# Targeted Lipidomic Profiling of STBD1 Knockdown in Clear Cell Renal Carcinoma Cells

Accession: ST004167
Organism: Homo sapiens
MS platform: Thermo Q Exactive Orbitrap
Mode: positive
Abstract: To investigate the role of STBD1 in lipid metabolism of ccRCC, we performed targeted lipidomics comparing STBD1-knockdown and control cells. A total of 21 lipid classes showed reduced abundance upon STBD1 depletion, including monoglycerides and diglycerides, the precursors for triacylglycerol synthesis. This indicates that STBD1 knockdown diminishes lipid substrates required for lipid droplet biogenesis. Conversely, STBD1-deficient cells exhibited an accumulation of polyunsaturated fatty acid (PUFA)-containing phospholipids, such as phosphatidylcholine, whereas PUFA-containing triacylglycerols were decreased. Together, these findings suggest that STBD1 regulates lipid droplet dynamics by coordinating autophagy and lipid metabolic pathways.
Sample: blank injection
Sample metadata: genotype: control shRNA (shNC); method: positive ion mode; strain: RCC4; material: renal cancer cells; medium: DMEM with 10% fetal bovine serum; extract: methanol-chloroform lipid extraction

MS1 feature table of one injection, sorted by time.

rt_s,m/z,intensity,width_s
997,278.893,5.5e4,28
997,353.267,5.4e4,24
997,285.206,5.4e4,24
997,425.366,5.2e4,10
997,257.174,4.4e4,26
999,915.777,2.4e5,11
999,983.011,1.4e5,6
999,972.895,1.4e5,11
999,575.504,1.1e5,8
999,717.735,9.2e4,105
999,437.194,8.5e4,58
999,237.185,6.2e4,26
999,283.190,6.1e4,31
999,241.180,6.0e4,259
999,313.237,5.0e4,242
999,601.520,4.7e4,14
999,239.200,4.1e4,21
1000,933.788,4.0e5,10
1000,884.807,3.2e5,6
1000,889.762,2.3e5,10
1000,1012.926,5.8e4,6
1000,859.796,5.8e4,6
1002,941.792,6.2e4,10
1002,342.868,2.3e4,6
1004,959.804,3.7e5,10
1004,921.789,2.9e5,7
1004,985.820,2.9e5,7
1004,591.535,1.5e5,7
1004,218.920,5.7e4,26
1004,381.298,3.9e4,6
1005,535.509,3.9e5,6
1005,839.747,3.8e5,8
1005,1006.879,3.0e5,8
1005,561.524,1.9e5,6
1005,865.764,1.6e5,6
1005,565.520,1.3e5,10
1005,929.985,1.2e5,8
1005,943.849,8.6e4,10
1005,554.588,4.8e4,86
1005,1040.071,3.1e4,7
1007,860.807,3.1e5,13
1007,520.539,1.9e5,16
1007,468.390,1.1e5,287
1007,281.247,7.4e4,84
1007,459.249,7.2e4,13
1007,584.473,6.7e4,53
1007,311.221,6.5e4,89
1007,228.196,6.1e4,28
1007,279.159,5.9e4,233
1007,494.025,4.1e4,6
1007,358.368,4.0e4,150
1009,219.210,2.6e5,5
1009,274.274,1.9e5,207
1009,936.840,1.7e5,11
1009,215.179,1.7e5,10
1009,886.821,1.7e5,16
1009,217.195,1.5e5,8
1009,300.144,1.3e5,18
1009,272.969,1.3e5,11
1009,496.421,1.2e5,238
1009,488.301,8.0e4,43
1009,302.305,7.0e4,37
1009,341.232,6.9e4,50
1009,241.216,6.9e4,251
1009,284.294,6.8e4,11
1009,314.269,6.6e4,29
1009,283.263,6.3e4,242
1009,665.460,5.6e4,18
1009,428.384,5.4e4,21
1009,377.326,5.2e4,29
1009,246.242,4.9e4,22
1009,265.003,3.9e4,16
1009,330.264,3.4e4,42
1010,502.317,2.1e5,216
1010,391.284,2.0e5,257
1010,526.432,1.7e5,331
1010,384.347,1.5e5,239
1010,424.363,1.1e5,52
1010,702.541,1.0e5,10
1010,694.538,1.0e5,13
1010,1000.927,9.3e4,14
1010,286.238,9.2e4,168
1010,968.864,8.6e4,8
1010,255.232,8.4e4,248
1010,752.561,7.6e4,10
1010,277.216,7.3e4,37
1010,293.211,6.9e4,71
1010,263.237,6.2e4,26
1010,471.452,6.2e4,35
1010,265.216,5.4e4,161
1010,892.785,5.2e4,16
1010,252.204,5.0e4,143
1010,265.252,4.9e4,26
1010,318.300,4.7e4,40
1010,254.247,3.9e4,18
1010,399.347,3.6e4,93
1010,214.253,3.4e4,65
1010,380.337,3.4e4,24
1010,262.180,3.3e4,27
1010,474.285,3.3e4,39
1010,325.237,2.9e4,19
1012,974.911,3.7e5,10
1012,313.274,3.3e5,42
1012,925.763,3.1e5,5
1012,631.567,2.2e5,6
1012,822.791,2.0e5,6
1012,482.406,1.9e5,287
1012,960.895,1.8e5,8
1012,549.524,1.8e5,5
1012,570.458,1.5e5,287
1012,452.395,1.3e5,215
1012,480.309,1.2e5,6
1012,848.807,1.1e5,6
1012,766.581,8.8e4,227
1012,237.221,7.8e4,48
1012,251.164,7.6e4,13
1012,628.500,7.5e4,11
1012,239.149,7.5e4,31
1012,298.246,7.1e4,22
1012,339.289,7.0e4,18
1012,243.122,7.0e4,11
1012,965.871,6.9e4,11
1012,285.242,6.7e4,15
1012,385.349,6.4e4,13
1012,372.347,6.2e4,18
1012,255.195,5.6e4,92
1012,327.202,5.5e4,9
1012,474.268,4.9e4,13
1013,873.731,3.1e5,6
1013,383.331,2.4e5,224
1013,438.379,1.8e5,285
1013,341.305,1.7e5,242
1013,540.448,9.7e4,227
1013,276.196,6.2e4,238
1013,753.613,5.7e4,13
1013,685.550,5.5e4,19
1013,249.185,5.4e4,21
1013,557.445,5.2e4,26
1013,385.294,4.2e4,48
1013,309.206,4.0e4,31
1013,213.112,3.5e4,61
1013,225.185,3.2e4,31
1015,917.793,1.7e5,8
1015,943.808,1.4e5,8
1015,961.820,1.4e5,10
1015,408.368,5.3e4,53
1015,760.584,4.0e4,35
1015,488.395,3.4e4,232
1016,987.835,1.1e5,6
1016,256.263,1.0e5,311
1016,891.779,6.7e4,16
1016,685.436,2.6e4,28
1016,512.504,2.6e4,170
1018,923.804,3.3e5,6
1018,1008.895,3.1e5,8
1018,944.863,3.0e5,6
1018,945.867,2.9e5,6
1018,845.797,2.8e5,5
1018,893.793,1.6e5,10
1018,946.917,1.2e5,6
1018,1034.911,9.6e4,8
1018,949.820,7.7e4,5
1018,1013.850,6.9e4,6
1018,591.535,6.0e4,5
1018,226.180,4.4e4,225
1018,413.266,4.3e4,27
1018,601.520,2.7e4,10
1018,220.934,2.6e4,19
1018,690.506,2.3e4,24
1018,438.197,1.9e4,31
1020,820.784,3.7e5,6
1020,871.773,3.1e5,8
1020,888.838,2.7e5,8
1020,591.571,2.5e5,6
1020,878.854,1.9e5,5
1020,230.248,7.7e4,254
1020,352.897,6.4e4,89
1020,970.879,5.1e4,8
1020,407.333,4.9e4,35
1020,280.263,4.1e4,39
1020,521.542,4.1e4,8
1020,252.232,3.6e4,16
1020,280.235,3.2e4,149
1020,242.121,3.1e4,63
1020,227.200,3.1e4,211
1020,275.277,3.0e4,120
1020,497.424,2.8e4,209
1020,350.266,2.7e4,35
1020,421.352,2.6e4,62
1020,207.138,2.5e4,15
1020,327.217,2.3e4,53
1020,611.185,2.1e4,13
1020,281.174,1.9e4,6
1021,262.253,2.5e4,209
1021,356.352,2.5e4,120
1024,963.835,3.7e5,10
1024,1016.957,2.3e5,5
1024,974.911,1.9e5,10
1024,1002.942,1.8e5,8
1024,914.854,1.2e5,8
1024,988.925,9.6e4,8
1024,1042.973,6.6e4,8
1024,1028.957,4.4e4,10
1024,502.374,3.4e4,42
1024,258.279,2.7e4,219
1024,920.813,2.7e4,11
1024,761.588,2.4e4,13
1024,671.463,1.8e4,10
1026,936.895,3.6e5,8
1026,976.926,3.4e5,6
1026,577.555,3.1e5,6
1026,948.895,2.7e5,6
1026,551.540,2.6e5,6
1026,927.778,2.3e5,6
1026,855.778,2.1e5,6
1026,633.582,1.9e5,6
1026,966.884,1.7e5,6
1026,824.807,1.6e5,10
1026,962.910,1.4e5,6
1026,945.824,1.3e5,6
1026,876.839,1.2e5,8
1026,290.269,1.1e5,293
1026,829.762,8.7e4,6
1026,516.333,8.5e4,245
1026,989.851,8.5e4,8
1026,631.565,7.6e4,6
1026,485.468,6.1e4,19
1026,254.248,4.7e4,6
1026,362.926,4.6e4,34
1026,585.477,4.5e4,13
1026,330.337,4.4e4,31
1026,527.435,4.4e4,216
1026,328.256,4.0e4,85
1026,209.154,3.5e4,37
1026,552.608,3.4e4,8
1026,923.841,3.3e4,8
1026,327.289,3.2e4,70
1026,271.190,3.2e4,113
1026,281.211,3.0e4,187
1026,693.443,2.9e4,11
1026,209.190,2.8e4,19
1026,243.159,2.7e4,57
1026,223.205,2.7e4,37
1026,258.243,2.7e4,45
1026,365.106,2.6e4,28
1026,478.844,2.6e4,42
1026,283.283,2.6e4,141
1026,359.371,2.5e4,11
1026,443.421,2.5e4,49
1026,211.169,2.3e4,113
1026,281.138,2.2e4,68
1026,310.008,2.1e4,24
1028,1010.911,1.8e5,8
1028,859.932,9.8e4,7
1028,439.382,4.7e4,211
1028,250.178,3.8e4,31
1028,469.392,3.2e4,26
1028,412.853,2.8e4,50
1028,425.366,2.7e4,83
1028,235.169,2.6e4,19
1028,211.133,2.1e4,75
1031,972.896,1.7e5,6
1031,1036.926,1.0e5,10
1031,998.910,3.4e4,6
1033,577.519,3.7e5,8
1033,895.809,3.7e5,6
1033,563.540,3.4e5,6
1033,894.847,3.2e5,11
1033,906.885,1.7e5,5
1033,617.587,1.5e5,6
1033,916.869,1.2e5,8
1033,239.200,4.5e4,26
1033,988.046,4.0e4,29
1033,921.825,3.3e4,6
1033,233.153,2.7e4,50
1033,517.336,2.7e4,209
1033,624.629,2.6e4,125
1033,261.221,2.6e4,44
1033,227.164,2.3e4,49
1033,286.310,1.9e4,64
1033,222.149,1.9e4,29
1033,721.476,1.7e4,85
1034,551.504,4.0e5,6
1034,420.885,5.6e4,40
1034,283.175,4.3e4,219
1034,278.893,4.1e4,49
1034,270.243,3.5e4,60
1034,234.222,3.4e4,211
1034,206.190,3.1e4,32
1034,344.228,3.0e4,62
1034,1015.867,2.1e4,8
1036,201.149,2.5e4,156
1036,369.264,1.7e4,98
1037,494.025,3.1e5,34
1037,991.867,2.5e5,6
1037,1018.973,2.3e5,5
1037,1013.929,1.9e5,6
1037,1044.989,1.8e5,6
1037,1012.926,1.8e5,8
1037,1004.957,1.4e5,8
1037,1030.974,1.1e5,10
1037,661.613,1.1e5,5
1037,968.902,9.9e4,5
1037,1002.942,9.8e4,5
1037,633.582,5.6e4,7
1037,1017.882,5.1e4,6
1037,228.196,4.7e4,198
1037,251.237,2.5e4,29
1037,363.311,2.0e4,149
1037,241.143,1.9e4,198
1037,296.230,1.8e4,133
1039,878.854,2.2e5,7
1039,607.567,1.9e5,7
1039,992.956,1.6e5,5
1039,605.587,1.2e5,7
1039,883.809,1.2e5,7
1039,852.838,1.2e5,8
1039,950.907,1.1e5,10
1039,579.571,1.0e5,7
1039,857.794,6.6e4,7
1039,904.870,5.5e4,8
1039,712.707,4.4e4,5
1039,994.918,4.0e4,7
1039,659.514,2.4e4,190
1039,371.243,2.1e4,206
1039,549.488,2.1e4,14
1039,297.206,1.9e4,203
1039,681.484,1.8e4,87
1039,291.871,1.8e4,10
1039,571.551,1.8e4,57
1039,356.279,1.7e4,15
1041,566.624,3.2e4,8
1042,974.912,3.4e5,8
1042,1000.927,1.4e5,7
1042,1064.958,5.3e4,8
1042,715.226,2.5e4,13
1044,948.896,3.5e5,7
1044,369.352,1.4e5,7
1044,953.851,6.2e4,7
1044,1038.941,5.1e4,13
1044,495.530,1.9e4,11
1046,918.886,2.7e5,6
1046,537.524,1.5e5,6
1046,922.879,1.3e5,7
1046,563.540,8.4e4,5
1046,944.902,4.8e4,6
1046,217.107,2.7e4,149
1046,253.180,2.2e4,213
1046,380.337,2.1e4,193
1046,281.175,2.0e4,89
1046,536.166,2.0e4,196
1046,255.159,1.9e4,44
1046,236.164,1.8e4,162
1046,314.341,1.7e4,16
1047,849.827,2.6e5,5
1047,845.917,2.1e5,10
1047,1019.899,1.3e5,6
1047,713.209,4.4e4,13
1047,596.598,3.7e4,10
1047,344.866,2.1e4,49
1047,257.267,2.0e4,190
1047,340.349,1.9e4,188
1049,1073.021,1.4e5,5
1049,689.645,1.1e5,5
1049,1059.005,9.0e4,8
1049,1040.957,6.1e4,8
1049,388.254,2.1e4,196
1049,457.437,2.0e4,149
1049,325.237,1.9e4,185
1049,270.315,1.7e4,80
1050,1047.005,1.9e5,6
1050,862.859,1.6e5,5
1050,1032.989,1.2e5,6
1050,1020.989,1.2e5,5
1050,663.629,1.1e5,5
1050,1006.971,9.4e4,8
1050,906.885,6.5e4,6
1050,288.253,3.0e4,34
1050,881.873,2.4e4,8
1050,258.098,2.2e4,110
1050,686.201,2.0e4,88
1050,234.185,1.9e4,183
1050,221.154,1.9e4,214
1050,355.248,1.8e4,203
1050,237.148,1.7e4,183
1050,257.211,1.7e4,16
1052,344.316,3.1e4,178
1052,311.258,2.5e4,222
1052,447.347,1.8e4,187
1054,1002.943,2.0e5,6
1054,1028.958,4.8e4,6
1054,1066.972,3.1e4,14
1054,695.542,1.9e4,69
1055,976.927,3.1e5,7
1055,946.917,2.0e5,5
1055,950.911,1.4e5,7
1055,594.655,8.8e4,7
1055,563.541,4.0e4,5
1057,920.901,4.1e5,5
1057,889.943,3.7e5,5
